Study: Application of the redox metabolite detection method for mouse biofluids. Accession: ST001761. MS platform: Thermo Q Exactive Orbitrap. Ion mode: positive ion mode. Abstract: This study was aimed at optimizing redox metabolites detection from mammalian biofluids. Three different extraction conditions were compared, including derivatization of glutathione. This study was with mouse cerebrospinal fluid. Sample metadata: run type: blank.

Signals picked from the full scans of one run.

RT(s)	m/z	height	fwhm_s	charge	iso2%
150	183.101	1.6e5	12	-	-
150	280.154	1.6e5	152	-	-
150	297.191	1.5e5	9	-	-
150	212.127	1.5e5	9	-	-
150	277.094	1.3e5	10	-	-
150	472.208	9.5e4	42	-	-
150	176.107	9.2e4	134	-	-
150	283.176	9.1e4	61	-	-
152	350.196	1.5e5	21	-	-
152	392.191	1.3e5	36	-	-
152	169.097	1.2e5	71	-	-
152	218.139	9.0e4	45	-	-
152	183.149	9.0e4	9	-	-
152	173.081	8.1e4	21	-	-
156	197.140	7.4e4	95	-	-
158	394.189	2.9e5	24	1	-
168	123.055	3.3e5	12	-	-
168	178.123	9.0e4	138	-	-
170	212.086	2.5e5	133	-	-
171	878.815	7.4e4	23	-	-
180	212.084	3.1e5	150	-	-
180	212.106	3.1e5	124	-	-
180	147.080	3.0e5	199	-	-
180	226.107	1.9e5	217	-	-
180	212.081	1.3e5	54	-	-
180	168.069	1.2e5	75	-	-
180	218.139	7.7e4	23	-	-
180	126.066	7.2e4	63	-	-
182	171.113	1.6e7	47	-	-
182	74.096	7.2e6	14	-	-
182	104.071	5.4e6	175	-	-
182	284.196	1.6e6	9	-	-
182	191.111	6.4e5	304	-	-
182	139.123	5.2e5	21	-	-
182	172.097	5.0e5	117	1	-
182	241.154	4.1e5	6	-	-
182	261.159	3.6e5	18	1	-
182	428.275	3.1e5	8	1	-
182	183.149	2.6e5	6	-	-
182	332.185	2.1e5	6	-	-
182	286.212	1.8e5	9	-	-
182	155.118	1.7e5	21	-	-
182	342.202	1.4e5	8	-	-
182	313.175	1.3e5	20	-	-
182	377.243	1.3e5	5	-	-
182	400.244	1.1e5	5	-	-
182	198.124	1.1e5	39	-	-
182	358.233	1.1e5	9	-	-
182	312.228	9.8e4	17	-	-
182	262.143	9.5e4	6	-	-
182	116.071	9.1e4	57	-	-
182	140.082	8.6e4	39	-	-
182	180.149	8.2e4	23	-	-
182	213.123	8.2e4	83	-	-
182	212.112	8.1e4	20	-	-
183	325.175	2.1e5	30	-	-
183	172.110	1.2e5	182	-	-
183	264.159	1.0e5	8	-	-
183	157.097	7.6e4	44	-	-
185	212.178	8.4e4	39	-	-
186	189.123	1.3e5	229	-	-
189	212.085	3.9e5	30	-	-
194	190.107	7.4e6	283	-	-
194	194.117	1.5e6	217	-	-
194	401.195	4.1e5	242	-	-
194	158.081	2.5e5	87	-	-
194	212.012	8.7e4	72	-	-
194	160.097	7.5e4	104	-	-
195	382.200	2.9e5	104	-	-
195	410.184	1.1e5	155	-	-
195	364.189	1.0e5	47	-	-
203	74.096	6.8e6	27	-	-
203	104.071	5.1e6	125	-	-
203	172.116	1.6e6	351	-	-
203	212.106	3.3e5	47	-	-
203	171.120	1.3e5	51	-	-
203	402.198	7.5e4	110	-	-
204	124.076	1.5e5	15	-	-
206	135.102	9.8e5	182	-	-
206	215.076	7.5e4	74	-	-
210	193.095	2.4e5	111	-	-
210	95.060	7.9e4	87	-	-
210	282.221	7.4e4	295	-	-
212	157.170	1.8e5	54	-	-
212	171.107	1.2e5	53	-	-
212	128.953	1.0e5	102	-	-
225	171.113	1.4e7	6	-	-
225	74.096	6.2e6	17	-	-
227	628.550	9.1e4	139	1	-
227	212.176	7.3e4	89	-	-
233	74.096	5.5e6	8	-	-
233	544.457	1.2e6	173	-	-
234	171.113	1.5e7	15	-	-
234	516.426	1.5e6	187	-	-
234	572.488	5.0e5	155	-	-
234	192.112	7.7e4	78	-	-
240	212.105	2.4e5	11	-	-
240	190.104	1.1e5	27	-	-
240	87.055	1.1e5	167	-	-
242	600.520	1.4e5	152	1	-
